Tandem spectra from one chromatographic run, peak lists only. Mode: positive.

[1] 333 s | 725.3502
strong (>30%): 337.0884 411.2310 412.2429
medium (5-30%): 189.1008 291.2016 395.2178 409.1571 412.1789 723.4347 723.4655

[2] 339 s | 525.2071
strong (>30%): 525.2055
medium (5-30%): 261.1138 293.2019 293.2193 295.1956 305.1025 337.0427 403.1234 409.1244 523.3589

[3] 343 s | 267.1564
strong (>30%): 267.1549
medium (5-30%): 111.0818 161.2047 205.1934 207.1628 222.1783 223.2068 233.2292 250.1575 251.1887

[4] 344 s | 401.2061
strong (>30%): 401.2012
medium (5-30%): 99.0815 111.0377 118.0543 209.0921 249.1928 267.1712 279.2346 347.1807 399.2503

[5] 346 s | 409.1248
strong (>30%): 409.1268
medium (5-30%): 251.0614 251.1424 333.1117 333.1287 391.3312 393.2868 399.1925 407.1665 407.2095

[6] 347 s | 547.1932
strong (>30%): 337.1024
medium (5-30%): 233.0748 234.0872 338.1079
weak (<5%): 261.0966 335.2217 336.9969 339.1051 545.3123 545.3561

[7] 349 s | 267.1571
strong (>30%): 98.9831 155.0469 267.1543
medium (5-30%): 97.1027 123.1203 150.0846 163.1463 169.1417 179.1660 219.0867

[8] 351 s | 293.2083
strong (>30%): 127.0712 229.1463 235.2043 275.1892 276.2383 277.1934 277.2273 278.1398 286.0911 291.1812

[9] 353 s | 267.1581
strong (>30%): 267.1570
medium (5-30%): 81.0696 83.0820 167.1075 185.1618 196.9993 211.1428 220.1756 231.2099 250.2290

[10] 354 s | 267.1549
strong (>30%): 267.1577
medium (5-30%): 93.0757 111.0385 135.0755 141.1284 163.1118 232.2072 249.1480 249.1748 251.2019

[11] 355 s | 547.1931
strong (>30%): 337.1019
medium (5-30%): 233.0734 337.2052 338.1034
weak (<5%): 125.0744 164.1161 189.1129 331.2500 339.1032 545.3981

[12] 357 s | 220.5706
strong (>30%): 105.0335 209.0586
medium (5-30%): 159.0974 160.9970 162.0919 169.9223 191.0133 197.0089 214.9989 215.0336

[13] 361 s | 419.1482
strong (>30%): 149.0632 253.0854
medium (5-30%): 99.0470 105.0290 153.0465 209.0552 233.0928 254.0905 263.0802 417.2108

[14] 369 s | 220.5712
strong (>30%): 105.0354 163.0771
medium (5-30%): 104.9901 106.0238 149.9014 150.9746 163.1606 179.0100 197.0105 215.0110

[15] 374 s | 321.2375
strong (>30%): 321.2343
medium (5-30%): 83.0747 107.0857 153.1628 193.1052 193.1449 263.2367 303.2313
weak (<5%): 282.2445 287.2385

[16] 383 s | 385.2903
strong (>30%): 385.2896
medium (5-30%): 193.1262 300.3048 366.2064
weak (<5%): 133.0907 178.0945 193.1587 197.1041 211.2061 249.8308

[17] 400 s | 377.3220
strong (>30%): 133.0831 195.1188 377.3210
medium (5-30%): 85.0961 90.0655 113.1209 134.0919 149.0632 177.1081 271.2569

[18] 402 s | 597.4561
strong (>30%): 133.0852 177.1080 315.2899 597.4495
medium (5-30%): 89.0591 221.1384 265.1637 271.2603 299.2547 415.2573

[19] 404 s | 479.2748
strong (>30%): 465.3785
medium (5-30%): 133.0884 177.0928 177.1125 218.9818 219.0010 261.1649 283.1387 283.1728 297.1665

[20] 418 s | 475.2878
strong (>30%): 187.0207 215.0170 271.0792
medium (5-30%): 141.0152 159.0271 169.0117 272.0836 299.1468 327.1354 401.2029

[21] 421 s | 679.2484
strong (>30%): 337.1027 365.1332 677.4763
medium (5-30%): 338.1071 366.1367
weak (<5%): 195.1033 367.1378 677.2747 677.3298

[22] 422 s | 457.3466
strong (>30%): 457.3477
weak (<5%): 133.0987 189.0927 221.1951 232.1408 237.1517 263.2286 265.2518 441.2871 455.3477

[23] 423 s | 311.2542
strong (>30%): 311.2515
medium (5-30%): 81.0743 181.1409 237.1493
weak (<5%): 105.0694 108.0846 143.1122 181.0348 213.1943 293.2883

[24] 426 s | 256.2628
strong (>30%): 256.2595
weak (<5%): 111.0796 139.1106 139.1494 163.0727 171.1404 219.2027 237.2059 239.1386 247.0104

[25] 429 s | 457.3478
strong (>30%): 457.3455
medium (5-30%): 245.2160 325.2812 411.3150 455.3474
weak (<5%): 244.2165 326.2909 421.3414 437.3429 439.3517

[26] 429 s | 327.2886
strong (>30%): 325.1978
medium (5-30%): 113.0906 149.1345 169.1017 186.2218 225.1772 267.2617 309.2804 325.2635 327.2858

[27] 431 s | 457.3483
strong (>30%): 457.3498
medium (5-30%): 125.1360 227.1333 269.2473 297.1595 437.3333 439.3309 439.3571 442.3416 455.3386

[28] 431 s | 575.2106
strong (>30%): 261.1083 337.1031 365.1356
medium (5-30%): 233.0730 262.1103 338.0995 366.1504 448.3227 573.1655 573.4030

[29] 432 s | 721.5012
strong (>30%): 721.5108
medium (5-30%): 337.0931 719.3730 719.4215
weak (<5%): 199.1257 365.1387 405.2985 565.2788 718.3329 719.4823

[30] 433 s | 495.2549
strong (>30%): 439.1901 495.2520
medium (5-30%): 321.2938 327.0800 383.1194 439.1445 440.1905 493.3264
weak (<5%): 327.0633 479.3903

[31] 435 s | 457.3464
strong (>30%): 457.3475
medium (5-30%): 187.1405 191.1818 197.0041 328.1412 395.2937 395.3335 396.3299 455.3478
weak (<5%): 327.1414

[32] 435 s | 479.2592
strong (>30%): 479.2585
medium (5-30%): 95.0874 123.1115 189.1090 292.2482 351.2440 377.3314 443.4161 477.3081 477.3450

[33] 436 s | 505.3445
strong (>30%): 505.3482
medium (5-30%): 127.1007 149.0651 169.0976 279.2292 377.2137 447.2557 503.3047
weak (<5%): 251.1235 333.2315

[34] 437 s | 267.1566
strong (>30%): 267.1542
medium (5-30%): 95.0732 225.1431 248.2449 249.1358 251.8879 265.1447
weak (<5%): 249.1819

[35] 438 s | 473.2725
strong (>30%): 191.1754 231.0165 261.1081 287.0404 287.0645 315.1487 343.1370 371.1990 417.2159 471.3307

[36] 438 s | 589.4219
strong (>30%): 395.1659 411.3614 587.2595 587.3030 589.4277
medium (5-30%): 325.1432 397.3377 401.2150 457.1680 586.3316

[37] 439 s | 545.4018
strong (>30%): 337.1034 545.4030
medium (5-30%): 95.0846 160.0655 201.1596 233.0759 244.2062 338.1079 359.2108 381.1897

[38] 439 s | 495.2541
strong (>30%): 177.1027 207.0409 385.1388 393.1753 441.2028 442.2176 479.3937
medium (5-30%): 441.1484 480.4004 493.3296

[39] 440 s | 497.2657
strong (>30%): 365.1926 441.2097 479.3956 495.2039 495.2545
medium (5-30%): 95.0204 163.0762 277.1986 309.1260 441.1473

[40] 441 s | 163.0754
strong (>30%): 163.0726
medium (5-30%): 105.0175
weak (<5%): 105.1105

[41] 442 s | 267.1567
strong (>30%): 267.1558
medium (5-30%): 163.0975 171.1025
weak (<5%): 224.0785

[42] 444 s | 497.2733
strong (>30%): 497.2701
medium (5-30%): 121.1015 261.1070 277.2037 277.2234 295.2257 296.2230 441.2255 495.2514 495.3330

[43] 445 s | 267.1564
strong (>30%): 267.1555
medium (5-30%): 231.1271 249.0744 265.2151
weak (<5%): 127.0785 255.1237

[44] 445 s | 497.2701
strong (>30%): 277.2131 497.2645
medium (5-30%): 175.1492 183.1597 200.1583 295.2262 441.1898 477.4077 495.2636 495.3625

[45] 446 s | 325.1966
strong (>30%): 325.1960
medium (5-30%): 109.1042 251.1844 279.2648 307.2470
weak (<5%): 113.0911 193.1858 223.1083 303.8943 323.2487

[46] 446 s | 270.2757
strong (>30%): 270.2794
medium (5-30%): 95.0844 111.0753 139.0970 143.1080 157.0773 159.1102 161.1275 179.1845 251.2312

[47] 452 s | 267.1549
strong (>30%): 155.1814 159.1052 203.0125 209.1099 249.1492 250.1480 257.0451

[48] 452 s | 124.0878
strong (>30%): 124.0847
medium (5-30%): 123.0551 123.0831

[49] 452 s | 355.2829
strong (>30%): 147.1180 256.1640 266.2549 313.2701 315.2242 331.2523 331.2835 331.3008 333.0921 339.2469

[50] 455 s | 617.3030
strong (>30%): 617.3023
medium (5-30%): 179.0670 269.1337 315.0902 389.1668
weak (<5%): 259.0328 331.0934 561.1656 614.3840 615.4344

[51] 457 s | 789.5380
strong (>30%): 551.3217 789.5353
medium (5-30%): 337.1113 365.1291 365.1635 401.2970 431.2818 701.4008 787.4780 787.5259

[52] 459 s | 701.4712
strong (>30%): 701.4783
medium (5-30%): 184.0713
weak (<5%): 163.0692 165.0870 273.2105 385.2680 463.3317 495.2588 698.5244 699.4955

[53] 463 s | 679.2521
strong (>30%): 337.0998 365.1373
medium (5-30%): 337.0616 338.1070 366.0929 366.1400 399.2944 677.3956 677.4433
weak (<5%): 399.2692

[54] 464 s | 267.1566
strong (>30%): 267.1537
medium (5-30%): 95.0911 109.0645 191.1502 247.2321 248.2511 249.1363 251.1585 265.1591 265.2472

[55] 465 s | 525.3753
strong (>30%): 525.3743
medium (5-30%): 523.3519
weak (<5%): 97.1045 209.0802 211.0938 265.2621 307.1897 314.2482 509.3781 523.2468

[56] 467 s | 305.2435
strong (>30%): 305.2405
medium (5-30%): 133.0161 145.0829 165.0518 176.0167 303.1589
weak (<5%): 89.0169 146.9984

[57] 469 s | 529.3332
strong (>30%): 227.0887 241.0765 251.0300 251.0578 269.0615 325.1201 340.3150 381.1901 527.3649 529.3389

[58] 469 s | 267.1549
strong (>30%): 267.1551
medium (5-30%): 163.0304 203.1146 251.1398 265.2513
weak (<5%): 140.9409

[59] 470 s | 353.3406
strong (>30%): 79.0532 101.0440 111.0757 166.0950 177.1282 231.1495 239.2376 313.2403 331.2747 351.2176

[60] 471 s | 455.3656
strong (>30%): 453.3403 455.3703
medium (5-30%): 149.0613 199.1357 225.1423 313.2659 325.1204 401.1707 421.3743 438.3475

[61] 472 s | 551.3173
strong (>30%): 551.3098
medium (5-30%): 162.1384 225.1911 377.3328 421.1855 449.2462 515.3561 549.2662 549.3421
weak (<5%): 479.2615

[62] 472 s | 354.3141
strong (>30%): 95.0844 127.1444 131.0884 147.0862 195.1627 239.2495 248.2040 291.2705 331.3002 352.3859

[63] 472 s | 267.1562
strong (>30%): 267.1548
medium (5-30%): 231.1789 250.1366
weak (<5%): 252.2664

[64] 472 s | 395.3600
strong (>30%): 95.0489 105.0693 145.1026 159.1187 173.1355 203.1647 213.1704 245.2251 285.3186 337.1093

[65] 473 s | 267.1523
strong (>30%): 265.1323

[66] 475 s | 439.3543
strong (>30%): 173.1189 421.3378 421.3657 437.3258 439.3500
medium (5-30%): 143.0779 160.1091 297.2143 422.3538 437.3645

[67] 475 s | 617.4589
strong (>30%): 615.4477 617.4634
medium (5-30%): 261.1008 279.2329 310.3143 317.1732 427.3445 485.2401 527.2883 615.3991

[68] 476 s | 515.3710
strong (>30%): 120.0925 161.1341 187.1500 191.1789 203.1740 241.1488 247.1706 279.2099 395.3379 512.4397

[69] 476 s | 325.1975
strong (>30%): 325.1977
medium (5-30%): 183.1142 191.1844 199.1700 303.2905 309.2870 310.3112 322.1739 323.1168 323.2790

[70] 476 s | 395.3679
strong (>30%): 111.1146 127.1499 143.0764 160.1156 175.1375 183.1391 201.1679 203.1558 337.1031 393.3496

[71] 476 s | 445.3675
strong (>30%): 287.2007 443.3363 445.3623
medium (5-30%): 91.0562 97.0988 161.1337 191.1818 213.1330 409.3451 428.3405

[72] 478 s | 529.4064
strong (>30%): 529.4088
medium (5-30%): 154.0907 172.0635 188.1206 285.0958 304.1959 453.3263 498.3797 510.4250 526.3766

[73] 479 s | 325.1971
strong (>30%): 325.1986
medium (5-30%): 171.1370 265.2070 271.2541 282.1515 283.2379 283.2756 296.1314 301.1882 323.2170

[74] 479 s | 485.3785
strong (>30%): 485.3816
medium (5-30%): 89.0561 175.0465 316.0710 421.3065 483.3914
weak (<5%): 111.0717 269.1023 289.2673 427.3326

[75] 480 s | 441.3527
strong (>30%): 441.3551
medium (5-30%): 93.0646 187.1528 231.1775 383.3455 395.3334 423.3306 425.3452 426.3352 439.3349

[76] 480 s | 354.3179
strong (>30%): 167.1364 169.1071 197.1516 222.0568 230.1118 241.0900 274.0758 279.2308 283.2639 333.3078

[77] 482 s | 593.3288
strong (>30%): 593.3252
medium (5-30%): 85.0633 183.1024 279.2344 337.1931 420.1395 537.2657 540.3089 591.3096 591.4022

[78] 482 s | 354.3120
strong (>30%): 127.1059 151.1523 167.0389 169.1479 249.2275 261.2329 279.2314 331.2795 331.3072 332.3081

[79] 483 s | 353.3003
strong (>30%): 141.1340 313.2939 353.3004
medium (5-30%): 165.0993 167.1808 183.1364 199.1761 255.2048 279.2386 331.2990

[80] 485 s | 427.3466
strong (>30%): 111.0846 143.0589 197.1406 409.3954 425.3344 427.3463
medium (5-30%): 170.0990 171.0878 353.3202 411.3698

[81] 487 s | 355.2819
strong (>30%): 355.2773
medium (5-30%): 93.0439 137.1394 187.1543 313.2297 317.2973 331.3099 336.2508 337.2706 353.2770

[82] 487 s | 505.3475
strong (>30%): 505.3436
medium (5-30%): 101.0750 111.0783 164.1042 213.1907 235.2139 309.2608 463.3631 481.3692 503.3567

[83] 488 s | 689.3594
strong (>30%): 117.0905 175.1303 244.1737 291.2047 351.2266 367.2760 389.2489 479.2548 505.3364 687.4816

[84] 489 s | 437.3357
strong (>30%): 437.3391
medium (5-30%): 153.0861 165.1280 167.1787 229.1829 247.1886 253.1508 281.1069 419.3089 419.3511

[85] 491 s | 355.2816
strong (>30%): 117.0725 143.1046 221.0963 224.0569 293.2668 309.3133 314.2682 323.1820 335.2014 353.2170

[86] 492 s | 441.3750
strong (>30%): 97.0889 109.0986 163.1196 174.1339 201.1563 283.2361 285.2539 301.2489 345.2708 425.3409

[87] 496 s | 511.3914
strong (>30%): 97.1061 509.3518 509.3905 511.3895
medium (5-30%): 189.1385 283.2521 291.1556 367.3275 473.3551 508.3698

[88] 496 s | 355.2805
strong (>30%): 355.2857
medium (5-30%): 163.0698 167.0684 215.1875 299.9681 331.3025 332.2853 339.2735 350.3253 353.2820

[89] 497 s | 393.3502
strong (>30%): 83.0825 139.1490 149.0170 253.1887 295.2442 393.3494
medium (5-30%): 109.1014 158.0990 213.1786 295.1872

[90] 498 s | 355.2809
strong (>30%): 222.0554 331.2997 338.3333 355.2793
medium (5-30%): 117.0692 123.1162 139.1440 195.1765 214.1620 353.2489

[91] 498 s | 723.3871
strong (>30%): 101.0956 117.0901 167.1082 173.1189 175.1232 259.1000 621.3362 621.4152 622.3133 721.3602

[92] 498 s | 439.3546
strong (>30%): 95.0845 165.1017 176.1290 191.1748 194.1544 251.1731 256.8000 275.1957 421.2851 437.3342

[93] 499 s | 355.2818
strong (>30%): 167.1024 185.1304 222.0607 228.0722 251.2341 303.1816 315.1885 336.8529 337.2596 337.7497

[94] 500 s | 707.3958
strong (>30%): 707.3964
medium (5-30%): 117.0915 175.1332 233.1751 365.1270 651.3387
weak (<5%): 157.1247 291.2148 577.2526 595.2803

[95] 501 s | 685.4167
strong (>30%): 221.0116 223.0130 248.9958 294.9999 313.0168 351.0547 425.1451 426.1502 481.2046 555.2742

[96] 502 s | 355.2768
strong (>30%): 113.0394 124.1033 137.1344 230.1507 298.2332 312.3178 313.2948 313.3357 353.2249 353.2704

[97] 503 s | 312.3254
strong (>30%): 312.3236
medium (5-30%): 149.0471 247.1769
weak (<5%): 87.9366 131.0919 139.0761 157.1243 228.2141 293.1655 293.2093

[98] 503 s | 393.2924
strong (>30%): 393.2956
medium (5-30%): 149.0206
weak (<5%): 107.0828 113.1387 150.0297 161.1192 167.0284 168.0257 279.1610 376.3122

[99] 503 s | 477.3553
strong (>30%): 477.3513
medium (5-30%): 190.0999 205.1215 210.1104 249.1603 337.2247 394.3012 455.3477 475.2856 475.3557

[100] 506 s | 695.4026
strong (>30%): 87.0332 201.1293 249.1511 314.0091 319.0700 413.2165 448.1283 465.1772 551.2878 693.4442

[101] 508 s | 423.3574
strong (>30%): 163.1524 180.9891 201.1588 217.2009 241.1285 327.2684 328.2653 367.1781 421.3288 421.3632

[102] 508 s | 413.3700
strong (>30%): 111.1024 126.1381 159.0940 159.1126 160.1227 201.1627 237.2177 299.2440 353.3083 395.3562

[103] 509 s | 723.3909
strong (>30%): 723.3921
medium (5-30%): 261.1114 425.0259 521.2005 521.2611 537.1849 555.2042 667.3201 721.4046 721.5156

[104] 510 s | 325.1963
strong (>30%): 325.1967
medium (5-30%): 85.0906 323.1854
weak (<5%): 281.9020

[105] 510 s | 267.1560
strong (>30%): 267.1541
medium (5-30%): 101.0571 224.1090 251.1756

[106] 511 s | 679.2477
strong (>30%): 337.1078 365.1338
medium (5-30%): 113.0691 233.1614 338.0978 365.0833 366.1504 664.5314 664.6301 677.4548

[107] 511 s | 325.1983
strong (>30%): 325.2006
medium (5-30%): 172.2011 181.1310 241.2262 265.1991 291.2381 323.1506 323.2460
weak (<5%): 305.3611

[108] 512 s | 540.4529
strong (>30%): 144.0645 153.0930 175.1107 282.2704 522.4320 522.4628 523.4052 537.3577 538.2324 538.4081

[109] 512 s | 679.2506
strong (>30%): 337.1096 365.1371
medium (5-30%): 163.1179 338.1100 366.0969 366.1358 676.5195 676.5878 677.3937 677.4429

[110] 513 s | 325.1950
strong (>30%): 325.1958
medium (5-30%): 109.0711 240.0958 256.2597 323.1612 323.2770
weak (<5%): 97.0951

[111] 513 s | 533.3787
strong (>30%): 135.0798 139.0926 146.1026 185.1458 317.2238 321.2642 487.3427 516.3885 531.3406 531.3735

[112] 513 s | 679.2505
strong (>30%): 337.1110 365.1329 677.4568 677.4907
medium (5-30%): 241.1117 267.1422 309.1980 337.0828 338.1127 366.1483

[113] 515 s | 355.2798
strong (>30%): 355.2815
medium (5-30%): 125.1282 159.1008 189.1693 233.2256 240.0512 283.2576 337.3108

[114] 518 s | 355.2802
strong (>30%): 355.2811
medium (5-30%): 111.1187 113.0595 139.1343 222.0480 225.1095 299.0934 311.2642 353.1848 353.2656

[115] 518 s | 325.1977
strong (>30%): 325.2010
medium (5-30%): 95.0760 164.1184 169.1665 267.2591 270.1362 323.1934
weak (<5%): 309.1008 309.2156

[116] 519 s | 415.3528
strong (>30%): 213.1622 396.3661 397.3346 415.3522
medium (5-30%): 111.1133 159.1180 339.3020 369.3492 395.3433 399.1998

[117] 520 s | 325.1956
strong (>30%): 325.1969
medium (5-30%): 289.1810 309.2096 323.1516
weak (<5%): 147.1208 155.1009 159.0887 197.0935 303.3582 323.3243

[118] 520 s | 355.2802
strong (>30%): 355.2826
medium (5-30%): 121.0973 223.0457 297.2432 313.2871 319.1940 331.3136 337.3017 353.1787 353.3674

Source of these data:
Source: Homo sapiens
Mass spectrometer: maXis
Preparation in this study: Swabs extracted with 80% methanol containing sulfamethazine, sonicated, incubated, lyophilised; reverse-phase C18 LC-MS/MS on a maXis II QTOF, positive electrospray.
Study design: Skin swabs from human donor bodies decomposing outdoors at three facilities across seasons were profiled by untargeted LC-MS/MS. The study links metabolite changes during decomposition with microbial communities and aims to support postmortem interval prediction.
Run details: treatment: decomposition of donor body outdoors; material: skin swab; extract: 80% methanol; clinical group: deceased; method: reverse phase C18, positive ESI, maXis II
Study: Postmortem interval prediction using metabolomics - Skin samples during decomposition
